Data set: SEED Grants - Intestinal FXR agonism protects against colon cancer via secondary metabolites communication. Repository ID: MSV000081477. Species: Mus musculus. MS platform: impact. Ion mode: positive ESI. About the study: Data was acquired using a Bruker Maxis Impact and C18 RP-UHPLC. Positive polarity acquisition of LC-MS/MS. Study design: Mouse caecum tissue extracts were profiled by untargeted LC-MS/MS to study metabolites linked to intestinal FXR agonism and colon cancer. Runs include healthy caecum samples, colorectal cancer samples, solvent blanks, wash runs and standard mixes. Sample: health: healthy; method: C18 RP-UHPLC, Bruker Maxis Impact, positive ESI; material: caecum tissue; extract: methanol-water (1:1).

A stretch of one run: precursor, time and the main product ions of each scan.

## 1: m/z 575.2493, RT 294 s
S, > 25 %:
211.136	215.076	302.109
M, 5–25 %:
183.106	197.118	216.080	225.115	301.101	303.114
W, ≤ 5 %:
217.068	304.109

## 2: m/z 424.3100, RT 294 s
S, > 25 %:
335.240	353.249	354.254	371.262
M, 5–25 %:
131.087	145.104	147.116	157.099	197.133	213.164	225.166	227.144	229.159	243.137	261.184	307.241	355.264	372.263

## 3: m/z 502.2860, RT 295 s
S, > 25 %:
197.120	211.100	211.136	502.285
M, 5–25 %:
183.105	196.113	198.123	210.130	212.102	212.140
W, ≤ 5 %:
487.262

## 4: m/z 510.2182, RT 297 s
S, > 25 %:
183.104	225.115
M, 5–25 %:
184.089	224.109	226.118

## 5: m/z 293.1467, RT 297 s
S, > 25 %:
183.104	215.077
M, 5–25 %:
105.072	133.104	182.098	184.107	195.106	209.083	211.102	214.069	216.078	225.113
W, ≤ 5 %:
119.085	181.090	201.170	227.093	282.028

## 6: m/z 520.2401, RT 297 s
S, > 25 %:
235.136	236.142
M, 5–25 %:
183.104	197.120	211.098	212.103	217.067	220.112	234.128	520.238

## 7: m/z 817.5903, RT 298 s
S, > 25 %:
355.266	373.276
M, 5–25 %:
159.118	337.255	356.269	374.280	391.287	392.291

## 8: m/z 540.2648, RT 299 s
S, > 25 %:
235.136	236.141	540.265
M, 5–25 %:
150.060	220.113	234.129	253.147
W, ≤ 5 %:
237.147

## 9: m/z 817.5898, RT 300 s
S, > 25 %:
355.266	356.269	373.276
M, 5–25 %:
159.118	337.254	374.279	391.286	392.291
W, ≤ 5 %:
319.244	338.258

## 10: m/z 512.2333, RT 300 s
S, > 25 %:
183.104	225.115
M, 5–25 %:
184.089	224.108	226.118
W, ≤ 5 %:
221.120

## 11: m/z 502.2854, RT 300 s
S, > 25 %:
197.120	211.136
M, 5–25 %:
198.123	212.139	500.269

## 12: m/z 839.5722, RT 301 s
S, > 25 %:
225.115	431.280	432.282
M, 5–25 %:
183.105	197.120	211.135	226.119	293.137	429.266	430.269	449.289	536.232	537.235	618.303
W, ≤ 5 %:
433.277	560.331
